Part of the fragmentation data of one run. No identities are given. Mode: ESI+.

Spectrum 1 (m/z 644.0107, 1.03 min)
297.1919 5
371.9769 7
393.9702 5
439.9747 4
451.8182 5
455.9865 5
477.9775 7
500.7639 6
517.9857 6
537.9402 7
542.0310 5
582.0301 11
583.0168 6
602.0229 25
603.0208 12
622.0233 8
639.9919 11
644.0121 100

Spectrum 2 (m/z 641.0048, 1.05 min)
288.8893 10
323.9750 14
368.9055 13
393.1916 17
425.7553 8
455.9875 6
488.7525 7
539.9666 19
540.0077 14
582.0098 26
595.0700 6
602.0238 100
603.0299 14
611.2042 5
637.1597 7
637.9746 14
641.0037 73

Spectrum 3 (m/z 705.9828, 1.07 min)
334.9633 10
431.9813 11
435.9753 9
458.0263 9
538.0063 13
552.7592 9
599.9774 11
602.0361 42
604.0280 11
615.9783 14
622.0311 20
622.0684 13
644.0135 100
644.0849 12
646.0111 17
677.9974 19
704.0026 17
705.9838 70

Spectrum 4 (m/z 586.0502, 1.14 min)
250.8028 8
254.9207 13
285.9623 12
329.9468 12
331.0055 10
331.9920 9
393.9648 5
414.9715 10
455.9821 10
476.0044 10
511.7851 15
534.7080 9
537.9966 8
558.0130 100
580.3820 7
586.0493 17

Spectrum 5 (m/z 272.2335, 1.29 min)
100.1094 81
101.1007 13
111.0626 12
112.1027 20
117.1353 17
139.0744 10
196.9560 13
209.1612 43
210.1639 21
227.1751 100
228.1745 6
228.1968 6

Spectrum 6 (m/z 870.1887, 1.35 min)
192.9398 4
194.8392 6
249.1584 100
250.1587 14
251.1623 9
371.0289 8
455.9463 5
476.8737 5
573.9411 5
584.8173 5
605.8438 6
695.9461 10
713.9579 8
722.9642 4
783.0365 5
807.8622 6
808.9608 4
823.0314 6

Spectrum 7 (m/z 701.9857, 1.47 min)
326.9164 8
460.7917 11
498.9720 5
505.8644 11
520.7859 7
540.0369 8
581.9923 7
582.0259 14
602.0408 21
607.1163 7
622.0297 6
643.3213 6
644.0140 100
644.1053 11
645.0083 5
646.1487 12
679.9683 6
685.9832 11

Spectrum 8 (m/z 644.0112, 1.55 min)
232.9182 10
265.9449 9
272.0959 11
289.9540 10
352.9376 14
414.8917 10
455.9839 18
518.0083 11
519.9783 11
538.0214 10
539.9956 11
542.0080 9
581.9911 15
602.0332 57
613.9943 11
637.9767 12
639.9512 11
644.0125 100

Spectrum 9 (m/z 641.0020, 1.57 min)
141.8679 10
252.9366 13
289.1088 8
329.0076 12
430.7291 9
450.8163 15
484.7542 8
518.0100 21
539.9863 13
540.0218 14
581.9984 15
593.3548 7
601.6474 8
602.0212 100
603.0238 25
619.9626 25
641.0098 22

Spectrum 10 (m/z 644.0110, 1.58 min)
142.0152 9
372.2002 9
442.7617 8
502.0044 8
518.9797 9
522.0163 6
541.9949 11
558.0615 5
582.0005 13
583.0062 7
602.0311 29
603.0096 10
603.0638 5
605.0571 6
606.4875 7
619.9551 8
637.9734 7
644.0105 100

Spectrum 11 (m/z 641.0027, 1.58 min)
240.9668 8
267.0726 6
380.2228 7
390.7510 7
395.9103 9
428.0413 12
455.9774 9
477.9420 6
502.0071 8
540.0007 18
542.0093 7
582.0316 7
602.0243 100
603.0159 16
604.1208 7
617.9783 9
631.5212 9
641.0043 29

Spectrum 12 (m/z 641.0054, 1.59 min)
292.9887 6
326.8164 6
351.9543 10
423.7660 6
455.9686 8
538.0374 8
538.1582 9
541.2923 8
559.9412 7
573.9584 8
579.1434 6
582.0031 17
601.9402 13
602.0229 100
603.0211 17
618.9857 10
619.9361 9
637.9825 7

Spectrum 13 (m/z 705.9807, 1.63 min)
309.9583 13
535.9688 11
539.9221 22
542.0035 12
559.0549 15
582.0159 15
602.0197 63
603.0323 13
622.0283 24
638.9725 11
644.0201 100
644.1774 11
645.0303 16
657.9547 15
665.9642 15
685.9800 14
686.0238 12
705.9894 91

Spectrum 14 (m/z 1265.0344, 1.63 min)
420.6842 7
522.9042 7
530.4157 13
600.7722 7
622.0315 10
643.7961 7
643.8632 5
644.0114 100
645.0143 38
771.7797 9
824.1786 14
852.6638 8
874.4467 6
916.5295 5
992.8657 5
1017.5667 6
1022.4452 6
1132.7073 10

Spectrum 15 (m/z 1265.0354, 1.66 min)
140.0681 12
412.8127 5
514.9046 10
523.6354 8
556.3029 8
568.8094 9
581.2892 11
623.0234 8
643.9463 11
644.0090 100
644.3941 7
645.0050 20
646.0164 9
677.9816 14
724.0248 9
983.2067 10
1200.4348 9

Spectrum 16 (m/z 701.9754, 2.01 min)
335.1742 14
448.9265 10
493.7345 6
504.9413 7
539.9846 8
541.0220 6
593.9428 8
601.9754 7
602.0269 16
614.8301 13
622.0241 5
644.0106 100
645.0076 10
665.9838 9
678.0435 14
685.9980 10

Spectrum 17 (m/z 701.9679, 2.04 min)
325.9405 17
446.9442 9
513.5202 13
534.7004 8
548.1862 7
550.6283 6
582.0068 6
594.1605 9
602.0301 50
644.0213 100
645.0302 48
673.9691 10
685.9760 5

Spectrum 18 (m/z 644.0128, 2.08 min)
191.9612 7
288.9534 8
314.9489 7
349.9584 8
362.8564 10
477.9963 8
518.0031 11
520.0377 8
542.9967 6
559.9251 7
568.2067 6
581.9960 11
602.0229 55
603.0192 11
619.9636 13
637.9648 6
639.9641 10
644.0061 100

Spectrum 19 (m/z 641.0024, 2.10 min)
308.0004 8
312.8552 8
411.1317 6
411.9264 6
451.9392 8
456.8646 6
519.2802 7
534.7176 5
538.0238 8
540.0023 8
560.7407 6
598.4182 6
602.0313 100
603.0367 12
605.0223 6
619.9515 9
621.9890 6
640.9994 23

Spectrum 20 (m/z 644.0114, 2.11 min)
123.9935 9
139.0050 15
274.9312 14
312.9679 16
393.9690 23
415.9816 11
455.9880 18
457.9743 19
459.9791 15
480.9922 11
518.0112 10
522.0157 10
542.0013 12
582.0133 15
602.0222 48
603.0280 19
638.9644 12
644.0121 100

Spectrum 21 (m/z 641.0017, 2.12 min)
310.9991 9
330.0002 13
414.9399 7
428.7936 7
447.1487 6
458.0191 10
483.8180 10
485.9009 6
518.0212 8
528.7240 8
540.0416 8
567.8305 6
598.0325 10
601.9574 6
602.0281 100
603.0439 16
605.0305 7
637.9693 6

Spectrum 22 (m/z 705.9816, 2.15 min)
496.1343 15
518.0008 17
528.8452 14
532.9091 15
574.6560 13
582.0162 25
584.9276 16
602.0229 62
620.9531 21
622.0134 20
622.0501 23
644.0155 88
645.0182 16
645.9756 13
657.9919 23
665.9531 16
685.9893 19
705.9903 100

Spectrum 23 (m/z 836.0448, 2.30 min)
143.9884 5
215.0272 100
216.0292 12
217.0219 10
218.1172 5
235.0741 3
344.8884 3
488.0985 4
540.0132 5
604.4280 4
644.0010 3
711.9205 3

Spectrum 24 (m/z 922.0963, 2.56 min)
208.0071 6
301.0703 100
302.0719 20
303.0338 5
303.0681 12
303.1271 4
319.0748 4
323.0522 3
561.4993 4
630.7654 6
738.6840 4
747.0507 4
751.7493 5
870.9147 4

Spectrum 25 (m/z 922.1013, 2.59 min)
272.9065 6
301.0691 100
302.0826 26
302.1199 9
303.0721 9
323.0553 7
366.1519 8
433.9567 6
487.1855 5
530.0405 8
644.0179 9
679.8687 6
705.0506 5
715.9610 5
740.9781 7
741.4169 7
757.9377 5
766.3771 5

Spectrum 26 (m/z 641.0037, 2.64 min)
269.9047 6
341.2425 4
416.0371 4
437.9687 6
454.9475 4
518.0239 6
518.7482 6
519.9817 6
539.0882 5
540.0035 4
562.0029 11
582.0309 6
602.0251 100
603.0314 8
604.0223 4
617.9694 6
622.0387 6
641.0062 17

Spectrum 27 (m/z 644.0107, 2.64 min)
125.9907 10
186.0168 12
195.9111 17
272.9614 10
287.9570 12
331.9540 17
475.9995 17
477.9890 11
501.9913 11
518.0244 16
538.0344 12
539.9934 13
563.0151 9
582.0097 23
583.0222 14
602.0110 100
639.9909 14
644.0183 49

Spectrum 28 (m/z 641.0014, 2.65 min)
212.1120 6
300.9305 5
317.0141 6
323.1592 4
373.9676 8
386.0207 6
394.9439 6
415.9639 8
483.7781 6
518.0214 8
540.0068 9
542.0371 5
567.9205 6
601.9636 11
602.0251 100
603.0253 22
622.0331 5
641.0018 34

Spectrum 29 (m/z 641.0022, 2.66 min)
298.1201 10
311.3565 4
330.9974 12
345.0004 7
392.1873 7
404.8603 6
434.8062 5
456.9901 12
513.7335 7
517.9918 10
538.0112 5
539.9984 10
581.9644 6
602.0222 100
603.0181 17
604.0214 4
637.9780 14
641.0062 29

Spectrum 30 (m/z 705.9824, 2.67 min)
107.9633 11
144.9828 17
261.0327 12
292.7842 8
428.1588 11
458.9911 10
481.0017 10
536.7589 8
538.0121 8
558.8171 8
573.8482 8
602.0193 16
603.0125 12
612.0126 11
644.0067 100
645.0187 33
660.9926 15
705.9827 54

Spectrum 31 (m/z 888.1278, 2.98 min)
153.0141 10
210.9045 8
267.1077 100
267.1534 9
268.1137 17
270.0265 9
317.1041 9
319.0504 7
428.0129 11
460.9202 8
529.7718 7
618.9295 7
644.0173 55
644.9711 10
645.0170 15
646.8434 8
724.0894 16
731.9390 8

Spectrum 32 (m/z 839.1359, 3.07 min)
217.0820 7
218.1119 100
219.1142 17
221.0664 9
261.9753 6
333.0402 5
415.9956 10
439.3898 9
542.0198 7
554.8092 11
623.0121 5
623.9591 5
643.9988 8
645.0195 5
660.9672 5
663.9707 6
669.7319 6
747.8789 6

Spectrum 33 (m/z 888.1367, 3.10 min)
222.0853 9
235.0192 6
267.1090 18
268.1101 12
298.9435 10
365.3707 9
431.5235 8
459.0687 10
463.8203 7
526.7526 6
563.9198 6
622.0236 8
644.0107 100
645.0021 7
654.8240 8
656.2564 8
705.9764 12
719.9831 7

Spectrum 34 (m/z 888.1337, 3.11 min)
267.1061 22
267.1461 22
341.0363 13
392.9647 15
508.9513 22
523.6772 10
526.1111 22
602.8068 13
622.0307 13
643.9059 13
644.0140 100
645.0215 26
659.9999 14
683.0039 18
705.9598 12
759.0450 11
782.2549 14
823.8542 25

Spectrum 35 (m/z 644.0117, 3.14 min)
245.9255 10
322.9793 10
325.0303 9
369.9006 11
440.9442 8
522.6634 9
538.0032 9
540.0024 11
562.0085 16
582.0264 18
602.0186 100
603.0190 10
603.1013 10
604.0149 18
637.9668 9
639.9664 18
640.9953 13
644.0042 84

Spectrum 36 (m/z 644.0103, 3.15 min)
175.0652 10
228.9892 10
238.9427 11
393.9228 13
393.9769 20
455.9871 11
477.9539 8
478.0119 9
517.9644 8
561.9907 9
579.9431 9
582.0198 22
602.0219 100
603.0297 40
639.9654 15
640.9610 15
640.9996 23
644.0021 86

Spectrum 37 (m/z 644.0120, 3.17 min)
247.9322 8
271.9339 7
311.1862 6
333.9885 7
354.9264 7
393.9656 9
455.9845 7
517.9996 11
519.0021 9
519.9983 9
562.0074 11
582.0149 12
601.9621 6
602.0211 100
603.0413 11
606.3820 7
640.9969 11
644.0108 40

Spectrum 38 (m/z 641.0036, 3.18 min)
216.9655 8
250.9352 8
300.8968 7
309.9824 9
314.9352 14
337.0243 8
455.9937 8
470.0666 8
474.0764 8
513.9450 7
540.0162 13
541.2588 7
582.0082 10
598.1829 7
601.0969 8
602.0285 100
603.0370 25
641.0119 57

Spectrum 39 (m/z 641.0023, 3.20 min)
319.9916 7
320.9756 10
370.9608 5
397.9702 4
410.7851 7
415.9663 4
420.7802 6
438.1889 5
439.9400 4
510.8661 5
517.9562 5
538.8677 4
551.0179 4
583.0262 5
602.0242 100
603.0266 23
604.0381 8
640.9954 16

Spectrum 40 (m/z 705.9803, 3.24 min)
227.9614 10
228.0199 8
300.1030 16
380.7919 16
396.7900 14
574.8870 9
595.9744 8
602.0228 21
622.0225 13
623.0325 8
644.0096 100
645.0461 11
647.0243 9
650.0253 11
664.2488 8
678.0047 13
690.0110 10
705.9904 51

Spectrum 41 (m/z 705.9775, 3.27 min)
134.9198 10
319.1086 10
436.9662 11
482.7567 11
496.1999 16
512.9536 11
515.9378 13
542.9866 9
544.6147 11
580.9127 9
602.0201 47
622.0392 9
644.0078 85
645.0088 12
657.9579 9
685.9258 10
689.8508 11
705.9875 100

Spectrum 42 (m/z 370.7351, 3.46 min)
229.9229 51
248.0134 45
265.2476 57
270.0537 100
273.3112 43
279.9869 56
280.9667 80
288.9913 67
299.9818 59
310.9807 66
311.1777 53
313.1673 43
317.9937 47
355.9608 56
356.0681 51

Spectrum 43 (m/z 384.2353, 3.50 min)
156.1354 25
177.1100 7
178.1185 39
182.0689 5
183.1218 6
183.1457 44
201.9372 7
203.1174 11
205.0567 8
205.1337 100
225.0949 8
251.9844 9
309.9384 8
313.1999 13
327.0676 6
329.9463 5
332.2267 9
359.1905 8

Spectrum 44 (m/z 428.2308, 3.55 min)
134.0875 9
177.1946 6
182.9236 9
194.8667 6
222.8493 8
259.1147 6
265.0286 7
284.1188 10
300.9778 7
321.9642 11
358.1406 12
360.9503 7
376.2079 7
377.2617 6
407.6945 9
425.2133 10
426.2160 8
428.2319 100

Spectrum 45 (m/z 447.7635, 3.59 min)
133.0853 100
170.0664 20
175.0953 31
233.0507 19
240.9346 26
249.1194 25
251.0779 25
267.0999 41
309.1606 33
324.0323 23
347.1826 10
391.1870 23
405.4717 31
419.2245 16
422.2046 17
445.3564 24

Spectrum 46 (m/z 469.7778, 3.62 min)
102.0647 86
133.0838 58
144.0678 39
177.1151 100
180.1264 29
219.1674 33
233.0679 41
237.8611 13
261.1331 25
284.9313 39
304.9510 42
309.1889 39
320.8903 36
349.0062 42
368.2516 30
375.7293 36
403.1889 23
463.2643 21

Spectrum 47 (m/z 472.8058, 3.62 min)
133.0819 22
175.0688 60
177.1088 53
212.0203 52
245.0441 51
296.9503 35
310.1933 39
327.8671 41
334.7484 35
380.0425 39
391.1977 30
396.9377 36
415.8754 39
418.2745 43
452.1170 31
467.2697 40
469.7502 100

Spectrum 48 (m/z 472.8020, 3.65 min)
133.0847 100
194.9948 21
201.8669 34
215.0771 15
229.1476 20
251.9770 45
322.9785 24
397.2304 20
451.1009 14
454.0749 12

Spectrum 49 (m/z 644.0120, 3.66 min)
204.9697 9
317.1161 11
406.6563 8
412.9222 8
455.9881 14
475.2651 8
477.9857 10
540.0212 10
541.9913 9
582.0214 10
582.3214 9
597.9927 9
602.0219 82
603.0197 13
619.9542 14
622.0192 9
642.0065 9
644.0076 100

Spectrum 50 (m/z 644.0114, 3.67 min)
254.9257 11
281.0224 12
310.9436 12
332.9526 11
435.9792 12
455.9773 12
476.0040 11
517.9908 23
542.9924 8
562.0027 9
582.0121 13
583.0316 18
602.0263 84
603.0205 9
622.0406 13
623.9941 9
639.9777 18
644.0085 100

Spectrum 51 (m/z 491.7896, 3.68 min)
113.0559 50
133.0800 79
166.0906 43
177.0159 51
177.1121 100
197.9248 35
221.1335 48
239.1485 37
283.1493 37
302.9902 37
332.8760 30
347.1501 47
354.9786 27
365.1521 32
375.2014 28
400.8689 35
424.8252 60
452.1089 30

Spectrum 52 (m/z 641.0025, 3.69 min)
133.0848 5
134.0167 5
250.9741 5
265.0681 6
300.9642 6
308.9842 7
388.9323 5
396.2267 6
435.9699 6
472.8250 6
484.8467 5
540.0072 9
540.9040 5
582.0031 12
602.0238 100
603.0236 14
638.3131 6
641.0063 24

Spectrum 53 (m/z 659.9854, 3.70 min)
147.9508 9
276.9207 9
282.9529 9
287.9605 10
325.1508 12
337.2183 16
367.8860 22
373.9595 10
412.8876 10
517.9959 10
524.2857 9
559.0835 14
561.9973 14
583.0124 13
602.0233 100
603.0435 10
638.0057 10
642.0092 9

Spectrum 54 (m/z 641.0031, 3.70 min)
235.1286 7
254.1416 7
287.9457 5
302.0086 6
375.9103 6
393.0589 6
400.9038 5
440.8903 5
472.0829 6
477.9912 5
540.0042 12
582.0131 9
596.9321 7
601.9753 7
602.0245 100
603.0170 15
622.0164 8
641.0111 21

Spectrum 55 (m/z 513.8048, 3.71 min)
102.0622 78
111.0672 95
117.9580 97
144.0729 84
148.8346 47
155.0982 88
177.1109 81
199.1234 78
222.9809 61
235.0057 100
239.1555 84
256.7552 48
327.1099 46
428.9354 46
435.2424 49
444.8524 63
491.2784 56
507.2731 69

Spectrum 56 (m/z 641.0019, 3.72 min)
161.1248 8
383.9547 6
420.7004 5
455.9786 7
477.9709 6
479.9538 8
508.9523 6
521.9976 8
526.0173 6
541.0059 9
562.0067 6
582.0140 6
595.1047 6
602.0200 100
603.0162 26
630.9981 6
638.9635 6
640.9952 22

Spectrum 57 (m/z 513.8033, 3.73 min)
124.0819 25
133.0826 100
144.0782 23
175.0978 14
177.1132 29
178.1190 21
207.0543 17
221.1371 16
267.1720 13
345.2311 12
368.9110 12
388.9733 14
391.0229 13
397.2238 12
433.0944 13
453.1640 12
459.0931 14
493.2398 11

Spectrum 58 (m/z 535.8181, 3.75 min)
133.0844 100
135.0912 30
146.0936 25
175.0955 29
177.1084 52
199.1252 20
222.1407 27
250.8968 15
265.1606 25
277.1551 33
283.1788 19
308.1756 18
309.1934 25
347.1732 17
417.2468 18
463.2512 27
495.2460 18
501.0815 15

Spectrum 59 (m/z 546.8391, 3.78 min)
102.0674 43
117.0938 10
131.0739 13
133.0823 100
177.1227 13
237.0268 12
313.2082 9
357.0088 7
357.1453 13
358.8732 7
371.2234 12
386.7527 11
424.6955 13
435.2188 7
463.2503 9
494.0019 17
513.2835 13
545.2726 10

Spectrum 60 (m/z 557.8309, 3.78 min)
124.0802 22
131.0704 26
133.0834 100
135.0967 19
146.0921 24
166.0871 38
175.0949 15
177.1109 76
193.0277 15
219.1256 15
255.0604 19
275.1288 16
354.9072 15
507.2389 15
517.0569 17
525.2938 21
526.2821 14
549.3241 14

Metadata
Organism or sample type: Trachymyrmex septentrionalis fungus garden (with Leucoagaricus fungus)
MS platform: maXis
Study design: Fungus gardens of the ant Trachymyrmex septentrionalis were collected from colonies at several sites and extracted with dichloromethane-methanol. The study is a survey of fungus garden chemistry by LC-MS/MS, with solvent blanks and standard mixes as controls.
Sample: health: healthy; latitude and longitude as deposited: 34.39 N, 79.00 W; method: UPLC C18 reversed phase, maXis Q-TOF, ESI positive; extract: dichloromethane-methanol 2:1; material: fungus garden; setting: North Carolina (colony collection site)
Title: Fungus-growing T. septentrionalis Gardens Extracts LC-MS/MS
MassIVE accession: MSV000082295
